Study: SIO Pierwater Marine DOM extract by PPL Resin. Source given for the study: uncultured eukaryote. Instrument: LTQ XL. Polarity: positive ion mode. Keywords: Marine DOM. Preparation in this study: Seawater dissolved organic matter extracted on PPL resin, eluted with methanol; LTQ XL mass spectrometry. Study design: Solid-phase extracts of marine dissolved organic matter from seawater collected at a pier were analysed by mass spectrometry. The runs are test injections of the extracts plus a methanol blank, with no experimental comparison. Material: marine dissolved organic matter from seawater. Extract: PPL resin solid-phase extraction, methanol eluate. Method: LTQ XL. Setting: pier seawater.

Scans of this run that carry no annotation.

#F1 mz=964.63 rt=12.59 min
++++ (over 50%): [932.6377	946.6050]
+++ (20 to 50%): [817.3218	836.5306	920.7474	931.6286	933.6769	945.8122	947.6733]
++ (5 to 20%): [904.5978]

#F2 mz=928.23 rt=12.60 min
++++ (over 50%): [895.5193	909.5474]
+++ (20 to 50%): [883.5837	896.5256	910.5709]
++ (5 to 20%): [799.5853	853.5269	867.6121	884.5507	891.5287]

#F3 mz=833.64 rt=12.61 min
++++ (over 50%): [801.4506	815.4539]
+++ (20 to 50%): [789.4652]
++ (5 to 20%): [705.4743	759.5026	773.6052	797.6066	802.5135	816.4291	833.6284]

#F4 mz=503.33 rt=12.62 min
++++ (over 50%): [459.3328	471.3375	485.2503]
+++ (20 to 50%): [443.3784]
++ (5 to 20%): [415.2770	429.2931	441.3326	467.2042	472.3169	486.3648]

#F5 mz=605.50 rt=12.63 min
++++ (over 50%): [573.3293	587.3842]
+++ (20 to 50%): [531.2713	545.2797	561.4239]
++ (5 to 20%): [529.4464	543.3298	569.4048	574.4247	588.4970]

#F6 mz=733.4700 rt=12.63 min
++++ (over 50%): [701.4543	715.4215]
+++ (20 to 50%): [673.5236	689.5441	700.8124]
++ (5 to 20%): [657.3309	659.5445	671.5483	697.5273	714.5922]

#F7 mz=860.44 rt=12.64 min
++++ (over 50%): [827.6793	828.5122	842.7087]
+++ (20 to 50%): [785.6950	800.4706	816.5151	829.6332	841.9248]
++ (5 to 20%): [714.5852	798.5126]

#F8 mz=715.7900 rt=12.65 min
++++ (over 50%): [683.4193	697.4059]
+++ (20 to 50%): [671.4255	684.4201	698.4037]
++ (5 to 20%): [587.4213	641.4086	653.4738	655.4693	679.4548]

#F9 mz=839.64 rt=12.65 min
++++ (over 50%): [807.4925	821.5346]
+++ (20 to 50%): [765.4891	779.3705	795.4902]
++ (5 to 20%): [711.6153	777.3775	803.5001	808.4265	809.5398]

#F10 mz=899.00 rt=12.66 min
++++ (over 50%): [866.4867	867.5904	880.4949]
+++ (20 to 50%): [881.5002]
++ (5 to 20%): [824.4796	825.4905	836.6061	854.5623	855.6151	862.5493]

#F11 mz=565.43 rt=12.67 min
++++ (over 50%): [533.2510	547.2942]
+++ (20 to 50%): [491.3218	505.3934	521.3887]
++ (5 to 20%): [477.2445	489.2655	503.2560	529.3477	534.3161]

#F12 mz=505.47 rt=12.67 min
++++ (over 50%): [473.3030	487.2836]
+++ (20 to 50%): [445.3110	461.2991]
++ (5 to 20%): [417.3682	429.2667	431.2964	443.4074	469.2736	488.3095]

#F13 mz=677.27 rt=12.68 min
++++ (over 50%): [644.5088	645.4321	659.4719]
+++ (20 to 50%): [633.5261	658.5021]
++ (5 to 20%): [603.3624	615.4195	617.3783	632.4749	641.4366]

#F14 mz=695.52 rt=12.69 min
++++ (over 50%): [663.4059	677.4404]
+++ (20 to 50%): [651.3939]
++ (5 to 20%): [621.4143	633.4363	635.4684	659.4041	662.6761	676.7288	678.5112]

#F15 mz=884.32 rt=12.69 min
++++ (over 50%): [851.5286	852.4930	865.5338]
+++ (20 to 50%): [839.5554	866.5170]
++ (5 to 20%): [751.5853	809.4294	824.4415	840.5009	847.4969]

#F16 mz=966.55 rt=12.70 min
++++ (over 50%): [933.6046	934.5742	947.7569	948.6498]
+++ (20 to 50%): [921.8330]
++ (5 to 20%): [838.6440	905.6423	906.6345	922.7636	935.6799]

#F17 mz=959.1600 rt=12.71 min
++++ (over 50%): [926.5022	927.5355	940.5777	941.5519]
+++ (20 to 50%): [831.6419	914.5668	915.5414]
++ (5 to 20%): [885.5308	922.6651	923.5748]

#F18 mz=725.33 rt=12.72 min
++++ (over 50%): [692.4091	693.4347	707.4160]
+++ (20 to 50%): [681.4376	706.4349]
++ (5 to 20%): [597.6306	651.4960	665.4358	680.4954	689.5753]

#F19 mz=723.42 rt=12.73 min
++++ (over 50%): [691.4171	705.4648]
+++ (20 to 50%): [649.4506	663.4326	679.5021	690.5659	704.6899]
++ (5 to 20%): [595.4045	661.4423	687.4381]

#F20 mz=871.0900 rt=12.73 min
++++ (over 50%): [838.4717	839.4799	852.5424]
+++ (20 to 50%): [826.5596	827.5621	853.5176]
++ (5 to 20%): [742.6089	797.5278	811.5070	835.5677]

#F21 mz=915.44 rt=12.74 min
++++ (over 50%): [882.5825	883.5765	897.5152]
+++ (20 to 50%): [841.5074	870.8139	871.6719	879.6457	896.6176]
++ (5 to 20%): [787.4749	855.5707]

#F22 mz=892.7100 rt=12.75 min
++++ (over 50%): [860.4804	874.5145]
+++ (20 to 50%): [861.5177	875.6039]
++ (5 to 20%): [818.5087	830.5021	832.4601	833.3329	848.6135	856.6307]

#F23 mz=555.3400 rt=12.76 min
++++ (over 50%): [523.2535	537.3648]
+++ (20 to 50%): [481.2455	495.3271	511.4108]
++ (5 to 20%): [427.3945	465.4676	493.3085	519.4329	536.6318]

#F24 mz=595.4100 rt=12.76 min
++++ (over 50%): [563.3649	577.3558]
+++ (20 to 50%): [535.2643	551.4569]
++ (5 to 20%): [491.3840	507.3524	519.3047	521.3835	533.3763	559.4078]

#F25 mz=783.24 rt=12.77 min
++++ (over 50%): [750.4827	751.4657	764.4833	765.4425]
+++ (20 to 50%): [739.4965]
++ (5 to 20%): [709.5167	723.3970	738.4144	746.5179	747.4121]

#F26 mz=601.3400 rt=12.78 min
++++ (over 50%): [569.3632	583.3311]
+++ (20 to 50%): [541.1794	557.3983]
++ (5 to 20%): [525.3264	527.3835	542.3494	565.3753	570.3030	584.3952]

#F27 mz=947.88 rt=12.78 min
++++ (over 50%): [915.6220	929.5402]
+++ (20 to 50%): [819.5245	903.5036	911.5498	916.5939]
++ (5 to 20%): [873.5788	885.5062	887.6128	930.6689]

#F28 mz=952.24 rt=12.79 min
++++ (over 50%): [919.5325	933.5286]
+++ (20 to 50%): [823.5942	907.5654	920.5966	934.6528]
++ (5 to 20%): [877.5459	891.5829	908.6878	915.7156]

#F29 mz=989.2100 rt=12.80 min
++++ (over 50%): [956.5891	957.5708	970.6040	971.6132]
+++ (20 to 50%): [944.6035	945.6329	952.6272]
++ (5 to 20%): [861.5637	929.6625	953.6128]

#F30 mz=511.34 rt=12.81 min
++++ (over 50%): [451.2985	479.3471	493.3262]
+++ (20 to 50%): [437.2716	467.1526]
++ (5 to 20%): [423.2801	449.2916	475.3785	478.6678	492.5585]

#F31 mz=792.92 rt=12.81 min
++++ (over 50%): [760.4715	761.4660	774.4651]
+++ (20 to 50%): [748.4631	749.4293	775.4635]
++ (5 to 20%): [718.5601	719.4838	733.5197	756.6007]

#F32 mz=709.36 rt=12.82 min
++++ (over 50%): [676.5471	677.4024	691.4189]
+++ (20 to 50%): [665.4921	690.4569]
++ (5 to 20%): [581.4419	647.4101	649.3775	664.4427	673.4472]

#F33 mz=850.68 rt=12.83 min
++++ (over 50%): [818.4637	832.4652]
+++ (20 to 50%): [806.5359	819.5498	833.4969]
++ (5 to 20%): [722.5561	776.4741	791.4556	807.6064	814.5936]

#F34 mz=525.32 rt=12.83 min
++++ (over 50%): [493.3339	507.4609]
+++ (20 to 50%): [451.2661	465.2675	481.4164]
++ (5 to 20%): [437.3433	463.3451	489.4566	492.3201	506.5880]

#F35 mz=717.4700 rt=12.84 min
++++ (over 50%): [685.4176	699.4215]
+++ (20 to 50%): [673.4363]
++ (5 to 20%): [589.3730	655.4646	657.4184	681.4968	684.5883	686.4698	698.4228]

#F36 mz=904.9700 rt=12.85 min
++++ (over 50%): [872.5482	873.5434	886.5364	887.5209]
+++ (20 to 50%): [860.5327	861.5496]
++ (5 to 20%): [776.5883	777.5209	845.4991	868.5435]

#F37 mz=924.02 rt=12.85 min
++++ (over 50%): [891.5087	905.5119]
+++ (20 to 50%): [795.6183	879.5634	892.4993	906.5448]
++ (5 to 20%): [849.5654	864.5736	880.5477	887.5135]

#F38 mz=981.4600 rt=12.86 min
++++ (over 50%): [948.5586	949.5366	962.5535	963.5345]
+++ (20 to 50%): [852.5208	936.6216	937.6541	945.5979]
++ (5 to 20%): [920.6116	921.6832]

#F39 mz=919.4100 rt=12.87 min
++++ (over 50%): [886.5670	887.6157	900.6837	901.5353]
+++ (20 to 50%): [845.5694	859.4341	875.5145]
++ (5 to 20%): [791.6518	857.6138	883.5300]

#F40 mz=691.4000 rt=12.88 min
++++ (over 50%): [659.4356	673.4326]
+++ (20 to 50%): [647.4590	658.6121	672.5674]
++ (5 to 20%): [563.5087	617.4090	629.4111	631.4591	655.4333]

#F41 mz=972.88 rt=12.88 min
++++ (over 50%): [940.6260	954.5354]
+++ (20 to 50%): [928.4477	941.5139	955.6186]
++ (5 to 20%): [844.5783	898.6831	912.6390	929.5209	936.4703]

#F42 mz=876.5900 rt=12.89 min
++++ (over 50%): [844.4675	858.4382]
+++ (20 to 50%): [802.6835	816.3608	832.4319	845.5698]
++ (5 to 20%): [748.5486	801.8593	833.5183	859.5569]

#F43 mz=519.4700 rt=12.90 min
++++ (over 50%): [487.2935	501.2740]
+++ (20 to 50%): [457.3716	459.2052	475.3157]
++ (5 to 20%): [431.2867	443.3326	445.2399	483.4394	502.3210]

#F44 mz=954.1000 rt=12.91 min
++++ (over 50%): [921.5434	922.5838	935.5786]
+++ (20 to 50%): [825.5569	909.6551	936.5513]
++ (5 to 20%): [879.5513	893.5496	910.5358	917.5338]

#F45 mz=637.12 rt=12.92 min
++++ (over 50%): [604.3599	605.3628	619.4018]
+++ (20 to 50%): [577.4295	593.4832	618.3746]
++ (5 to 20%): [563.3701	575.3865	576.5328	592.3788]

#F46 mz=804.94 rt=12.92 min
++++ (over 50%): [772.4704	773.5018	786.5259	787.5276]
+++ (20 to 50%): [760.5060	761.5008]
++ (5 to 20%): [676.5698	744.5332	745.4902	768.5563]

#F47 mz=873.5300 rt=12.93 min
++++ (over 50%): [841.4727	855.5506]
+++ (20 to 50%): [799.3895	829.4955	837.4082]
++ (5 to 20%): [745.5989	811.5727	813.4484	842.5059	843.5161]

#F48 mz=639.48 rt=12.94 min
++++ (over 50%): [607.3776	621.3754]
+++ (20 to 50%): [579.3926	595.4249]
++ (5 to 20%): [565.3592	577.3464	603.3253	606.6720	608.3655	622.3269]

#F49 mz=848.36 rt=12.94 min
++++ (over 50%): [815.5353	816.5418	829.6624	830.5221]
+++ (20 to 50%): [788.5889	804.4758]
++ (5 to 20%): [773.6378	786.6437	787.5925	803.5663]

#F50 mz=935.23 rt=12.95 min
++++ (over 50%): [902.5740	903.5183	916.6038	917.5194]
+++ (20 to 50%): [890.6439	891.6685]
++ (5 to 20%): [807.5546	861.5754	872.5842	898.6881]

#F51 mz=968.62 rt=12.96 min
++++ (over 50%): [935.6230	936.5723	949.8360	950.6535]
+++ (20 to 50%): [924.5892	932.6564	937.6515	951.6776]
++ (5 to 20%): [907.7423	918.3057]

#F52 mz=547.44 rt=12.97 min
++++ (over 50%): [515.3094	529.3801]
+++ (20 to 50%): [487.2565	503.4811]
++ (5 to 20%): [419.3621	459.3678	471.2740	473.3635	485.3644	517.4421]

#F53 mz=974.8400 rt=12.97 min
++++ (over 50%): [942.5200	956.5269]
+++ (20 to 50%): [930.6531	943.6456	957.5922]
++ (5 to 20%): [846.4787	900.6738	914.5936	931.6398	938.4899]

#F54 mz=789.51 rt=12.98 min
++++ (over 50%): [757.4634	771.5294]
+++ (20 to 50%): [729.4958	745.5413]
++ (5 to 20%): [661.5378	727.6016	753.4995	756.7205	758.5535	770.8762]

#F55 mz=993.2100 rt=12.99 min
++++ (over 50%): [960.5267	961.5310	974.5737	975.5448]
+++ (20 to 50%): [865.5739	948.5850	949.5623]
++ (5 to 20%): [864.6316	932.5914	956.4984]

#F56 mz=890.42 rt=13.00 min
++++ (over 50%): [857.5906	858.4755	871.7077	872.6653]
+++ (20 to 50%): [815.7214	845.9670	846.7077	854.2982]
++ (5 to 20%): [830.5291	859.6528]

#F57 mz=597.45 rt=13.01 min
++++ (over 50%): [565.3517	579.3666]
+++ (20 to 50%): [537.3115	553.3756]
++ (5 to 20%): [493.4565	509.3353	523.3029	535.3458	547.1876	580.2805]

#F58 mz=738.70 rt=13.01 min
++++ (over 50%): [706.4265	707.4518	720.4718]
+++ (20 to 50%): [678.4472	679.4133	694.4852	721.4797]
++ (5 to 20%): [665.6185	695.4946	702.4901]

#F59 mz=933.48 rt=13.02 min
++++ (over 50%): [900.7039	901.5764	915.5838]
+++ (20 to 50%): [888.6463	889.5827	914.5916]
++ (5 to 20%): [805.4838	859.6561	871.5412	872.5900]

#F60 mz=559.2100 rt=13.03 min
++++ (over 50%): [527.2966]
+++ (20 to 50%): [485.4581	497.3619	499.4255	515.3486	526.3550	540.6068	541.3753]
++ (5 to 20%): [471.2732	498.4169]

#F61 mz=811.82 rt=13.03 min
++++ (over 50%): [779.4879	793.4666]
+++ (20 to 50%): [737.4731	751.5209	767.5054	780.4377	794.5370]
++ (5 to 20%): [683.4891	749.4966	775.5313]

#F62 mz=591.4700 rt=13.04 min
++++ (over 50%): [559.3365	573.3405]
+++ (20 to 50%): [531.3393	547.3730]
++ (5 to 20%): [463.4369	515.3492	517.3464	529.3801	560.3320	574.3580]

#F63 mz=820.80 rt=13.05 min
++++ (over 50%): [788.4241	789.4557	802.5141]
+++ (20 to 50%): [776.5095	777.5341	803.4783]
++ (5 to 20%): [746.4369	761.5000	784.5289	785.4130]

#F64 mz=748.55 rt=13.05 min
++++ (over 50%): [716.4897	730.4398]
+++ (20 to 50%): [704.5248	717.4228	731.4878]
++ (5 to 20%): [620.5875	674.5419	688.4464	689.4852	715.7508]

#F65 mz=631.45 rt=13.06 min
++++ (over 50%): [599.4220	613.4010]
+++ (20 to 50%): [571.4133	587.3709	598.7557]
++ (5 to 20%): [503.4034	557.3602	569.3887	595.3944	612.6109]

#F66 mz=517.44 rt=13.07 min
++++ (over 50%): [473.2803	485.3182	499.3110]
+++ (20 to 50%): [457.3854]
++ (5 to 20%): [429.2416	443.3790	455.3420	456.7360	481.3937	489.3536]

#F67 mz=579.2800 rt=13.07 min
++++ (over 50%): [547.2390]
+++ (20 to 50%): [519.3389	535.3953	561.4286]
++ (5 to 20%): [475.3650	491.3677	503.3158	505.2379	517.3569	560.6198]

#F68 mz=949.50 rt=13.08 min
++++ (over 50%): [916.5649	917.5521	931.5589]
+++ (20 to 50%): [905.5334	930.5595]
++ (5 to 20%): [821.5532	875.5864	889.6896	904.5493	913.5557]

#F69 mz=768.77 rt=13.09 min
++++ (over 50%): [736.4107	737.4505	750.4562]
+++ (20 to 50%): [708.4601	724.4913	751.4446]
++ (5 to 20%): [695.4938	709.4257	725.5408	732.3626]

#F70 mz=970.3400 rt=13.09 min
++++ (over 50%): [937.5344	951.4997]
+++ (20 to 50%): [925.5148	938.5264	952.5593]
++ (5 to 20%): [841.5669	895.6780	909.5981	926.5758	939.5630]

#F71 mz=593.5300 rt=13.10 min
++++ (over 50%): [561.3364	575.3984]
+++ (20 to 50%): [519.3459	533.3970	549.4261]
++ (5 to 20%): [465.3633	505.3167	531.2651	562.3572	576.4543]

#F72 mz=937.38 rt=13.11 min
++++ (over 50%): [904.5331	905.5761	918.5424	919.5362]
+++ (20 to 50%): [876.5294	877.5508	892.6241	893.6294]
++ (5 to 20%): [863.6384	900.6924]

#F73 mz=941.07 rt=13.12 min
++++ (over 50%): [908.4767	909.5325	922.6339]
+++ (20 to 50%): [896.5999	923.6204]
++ (5 to 20%): [812.4957	813.6854	866.5959	867.5715	897.5839]

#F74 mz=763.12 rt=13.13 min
++++ (over 50%): [730.4272	731.4455	744.4915	745.4868]
+++ (20 to 50%): [703.4755	718.4661	719.5280]
++ (5 to 20%): [635.4715	689.4133	727.5140]

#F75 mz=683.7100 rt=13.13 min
++++ (over 50%): [651.3856	665.4168]
+++ (20 to 50%): [623.4009	639.4290	652.4142	666.4289]
++ (5 to 20%): [555.3649	609.4377	640.4637	647.3571]

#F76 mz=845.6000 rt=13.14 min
++++ (over 50%): [813.4586	827.5339]
+++ (20 to 50%): [771.4837	785.4929	801.6171]
++ (5 to 20%): [717.4661	783.5288	809.5552	814.5900	828.6384]

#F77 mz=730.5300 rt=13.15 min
++++ (over 50%): [698.4762	712.3930]
+++ (20 to 50%): [686.5025	694.3947	697.6137	699.4582	713.4682]
++ (5 to 20%): [656.4890	671.4400	687.4307]

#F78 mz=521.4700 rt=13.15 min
++++ (over 50%): [489.3110	503.2925]
+++ (20 to 50%): [477.2856]
++ (5 to 20%): [433.4540	447.3540	459.3358	461.3260	485.2844	490.2759	504.2648]

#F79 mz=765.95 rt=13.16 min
++++ (over 50%): [733.4753	747.4621]
+++ (20 to 50%): [721.4805	734.4016	748.4413]
++ (5 to 20%): [637.4961	692.4558	705.5090	722.4659	729.4571]

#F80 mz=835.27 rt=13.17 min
++++ (over 50%): [802.5513	803.5031	816.5772	817.5007]
+++ (20 to 50%): [557.2459	687.4088	775.5488	791.5704]
++ (5 to 20%): [561.3702	761.4456]

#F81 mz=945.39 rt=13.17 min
++++ (over 50%): [912.5766	913.5349	926.5621	927.5034]
+++ (20 to 50%): [817.6465	883.5844	885.6686	900.4831	901.6307]
++ (5 to 20%): [882.5293]

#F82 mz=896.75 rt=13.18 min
++++ (over 50%): [864.5894	878.4771]
+++ (20 to 50%): [836.6115	852.5483	853.5883	860.5253	865.5060	879.4495]
++ (5 to 20%): [768.4903	837.5805]

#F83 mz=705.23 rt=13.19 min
++++ (over 50%): [672.3996	673.3700	687.3779]
+++ (20 to 50%): [557.2849	661.4349	686.4224]
++ (5 to 20%): [643.4078	645.4374	660.4760	669.4589]

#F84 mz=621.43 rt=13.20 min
++++ (over 50%): [589.3756	603.3884]
+++ (20 to 50%): [561.3627	577.4133	590.3326]
++ (5 to 20%): [517.4451	545.3458	547.3622	559.4626	604.5297]

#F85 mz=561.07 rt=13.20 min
++++ (over 50%): [528.3127	529.3099	542.4162	543.3447]
+++ (20 to 50%): [487.3837	501.4377	516.3593	517.4288]
++ (5 to 20%): [499.4678	500.5092]

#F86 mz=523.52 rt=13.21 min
++++ (over 50%): [491.2881	505.3275]
+++ (20 to 50%): [463.3508	479.3033]
++ (5 to 20%): [435.4641	449.3045	461.3162	487.3973	492.3273	506.3801]

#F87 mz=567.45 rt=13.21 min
++++ (over 50%): [535.2990	549.4839]
+++ (20 to 50%): [507.4131	523.3189	548.6546]
++ (5 to 20%): [435.3969	493.3646	505.3500	531.3359	536.3342]

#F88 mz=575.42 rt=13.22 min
++++ (over 50%): [531.2745	543.3155	557.3168]
+++ (20 to 50%): [515.3066]
++ (5 to 20%): [427.3351	431.2193	487.4050	501.3375	513.4185	539.2778]

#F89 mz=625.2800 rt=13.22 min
++++ (over 50%): [593.4681	607.4600]
+++ (20 to 50%): [565.4451	581.4477]
++ (5 to 20%): [537.3351	549.3670	551.3721	563.3059	589.3300	592.2894]

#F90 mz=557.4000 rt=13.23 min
++++ (over 50%): [525.3159	539.3135]
+++ (20 to 50%): [497.4064	513.2709]
++ (5 to 20%): [429.3072	483.3151	495.4376	514.2955	521.4086	526.3857]

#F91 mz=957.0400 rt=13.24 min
++++ (over 50%): [924.5721	925.6081	938.5820]
+++ (20 to 50%): [912.5995	913.5272	939.5236]
++ (5 to 20%): [828.4304	829.6518	895.6112	897.6802]

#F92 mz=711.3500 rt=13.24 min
++++ (over 50%): [678.3432	679.4376	693.4800]
+++ (20 to 50%): [598.6298	667.5061	692.4613]
++ (5 to 20%): [637.4465	649.4120	651.4355	675.4601]

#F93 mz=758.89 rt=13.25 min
++++ (over 50%): [726.4817	727.4704	740.4633	741.4709]
+++ (20 to 50%): [714.4692	715.4683]
++ (5 to 20%): [685.5987	697.4959	698.5923	699.5649]

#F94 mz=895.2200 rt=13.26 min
++++ (over 50%): [862.4778	863.5240	876.5561	877.6396]
+++ (20 to 50%): [850.5728	851.6378]
++ (5 to 20%): [834.4995	835.5386	858.3608	859.5311]

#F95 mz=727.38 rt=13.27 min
++++ (over 50%): [695.4172	709.4417]
+++ (20 to 50%): [683.4495	694.4697	708.5057]
++ (5 to 20%): [599.4495	653.5438	665.4816	667.3931	691.4747]

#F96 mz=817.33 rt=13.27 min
++++ (over 50%): [784.5370	785.4664	798.6392	799.5434]
+++ (20 to 50%): [773.5799]
++ (5 to 20%): [743.6472	755.5539	757.5194	772.5942	781.6216]

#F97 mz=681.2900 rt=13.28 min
++++ (over 50%): [648.4398	649.4315	662.4758	663.4214]
+++ (20 to 50%): [621.3787	637.4852]
++ (5 to 20%): [607.4329	619.4370	636.4733	645.3997]

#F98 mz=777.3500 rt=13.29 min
++++ (over 50%): [745.4258	759.4943]
+++ (20 to 50%): [733.5781	744.4743	758.5091]
++ (5 to 20%): [649.3475	703.4547	717.5324	732.6697	741.5199]

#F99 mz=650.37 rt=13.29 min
++++ (over 50%): [617.5185	618.4316	631.4446	632.4174]
+++ (20 to 50%): [589.4439	606.3693	619.3816	633.3932]
++ (5 to 20%): [590.3895	605.4142]

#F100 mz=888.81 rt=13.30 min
++++ (over 50%): [856.5189	870.4693	871.4601]
+++ (20 to 50%): [844.5688	857.6400]
++ (5 to 20%): [760.6463	814.6281	815.4778	828.5414	845.4808]

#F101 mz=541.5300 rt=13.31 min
++++ (over 50%): [509.2977	523.3244]
+++ (20 to 50%): [467.3076	481.3152	497.3103]
++ (5 to 20%): [465.3399	477.1723	479.3972	505.4064	510.3047]

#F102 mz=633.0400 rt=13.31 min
++++ (over 50%): [600.4262	601.3942	615.3941]
+++ (20 to 50%): [573.4114	589.4262	614.4433]
++ (5 to 20%): [505.4020	559.4672	571.4365	588.4476]

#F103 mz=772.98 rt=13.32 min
++++ (over 50%): [740.4406	741.4810	754.4875]
+++ (20 to 50%): [712.4949	728.5078	755.4510]
++ (5 to 20%): [698.5436	713.4997	729.5053	736.4952]

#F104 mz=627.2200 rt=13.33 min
++++ (over 50%): [595.3586	609.3510]
+++ (20 to 50%): [583.5289	594.3274	608.4749]
++ (5 to 20%): [553.3463	565.4067	567.4566	582.4172	591.3827]

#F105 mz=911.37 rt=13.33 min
++++ (over 50%): [878.4869	879.6052	892.6069	893.6185]
+++ (20 to 50%): [783.6136	867.6297]
++ (5 to 20%): [837.5712	851.5876	866.5661	875.5757]

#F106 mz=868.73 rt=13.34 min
++++ (over 50%): [836.4703	850.5047]
+++ (20 to 50%): [824.4523	837.5318	851.6280]
++ (5 to 20%): [794.5755	795.4774	806.4858	808.5572	832.5210]

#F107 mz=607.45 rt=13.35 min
++++ (over 50%): [575.3392	589.3640]
+++ (20 to 50%): [533.3515	547.2331	563.3885]
++ (5 to 20%): [519.2463	545.3902	571.3215	577.4825	590.4423]

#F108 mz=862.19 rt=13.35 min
++++ (over 50%): [829.5068	843.4738]
+++ (20 to 50%): [830.5304	844.5009]
++ (5 to 20%): [733.5811	787.5125	801.5403	817.6099	818.5341	825.5181]

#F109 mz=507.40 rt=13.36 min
++++ (over 50%): [475.3013	489.2973]
+++ (20 to 50%): [447.3338	463.3027]
++ (5 to 20%): [403.2693	419.3600	431.2760	433.3108	445.2970	471.3437]

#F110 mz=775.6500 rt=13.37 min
++++ (over 50%): [743.4416	757.4055]
+++ (20 to 50%): [715.5403	731.4220]
++ (5 to 20%): [647.6802	701.4760	713.5115	739.4940	744.4417	758.5158]

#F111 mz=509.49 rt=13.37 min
++++ (over 50%): [477.3176	491.3257]
+++ (20 to 50%): [449.3080	465.3229]
++ (5 to 20%): [421.2497	433.2081	435.3871	447.3511	473.3299	478.3912]

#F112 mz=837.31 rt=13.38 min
++++ (over 50%): [804.4926	805.4703	818.6448	819.5299]
+++ (20 to 50%): [762.5356	777.5746	792.5815	793.6154]
++ (5 to 20%): [709.5772	763.5290]

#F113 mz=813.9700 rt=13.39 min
++++ (over 50%): [781.4639	795.4854]
+++ (20 to 50%): [769.4946	777.4711	782.4747	796.5229]
++ (5 to 20%): [685.5180	739.5374	753.4902	770.4951]

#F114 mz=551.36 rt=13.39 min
++++ (over 50%): [519.3206	533.2819]
+++ (20 to 50%): [477.3480	491.3084	507.3280]
++ (5 to 20%): [447.3871	463.2793	489.3553	515.1796	521.5331]

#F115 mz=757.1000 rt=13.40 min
++++ (over 50%): [724.4444	725.4612	738.4449	739.4429]
+++ (20 to 50%): [712.4160	713.5470]
++ (5 to 20%): [629.5312	683.4418	697.4306	721.4251]

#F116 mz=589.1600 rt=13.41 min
++++ (over 50%): [557.3171	570.5268	571.4155]
+++ (20 to 50%): [362.4216	475.3135	515.4235	529.3441	544.5256	545.4099	556.3985]

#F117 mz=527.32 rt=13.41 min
++++ (over 50%): [495.3476	509.3668]
+++ (20 to 50%): [453.3280	467.3669	483.4424]
++ (5 to 20%): [423.3675	465.4225	491.1122	494.7333	499.3995]

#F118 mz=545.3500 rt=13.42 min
++++ (over 50%): [513.2465	527.3704]
+++ (20 to 50%): [471.3529	485.3288	501.3746]
++ (5 to 20%): [469.3135	483.2951	509.3825	515.3717	517.3037]
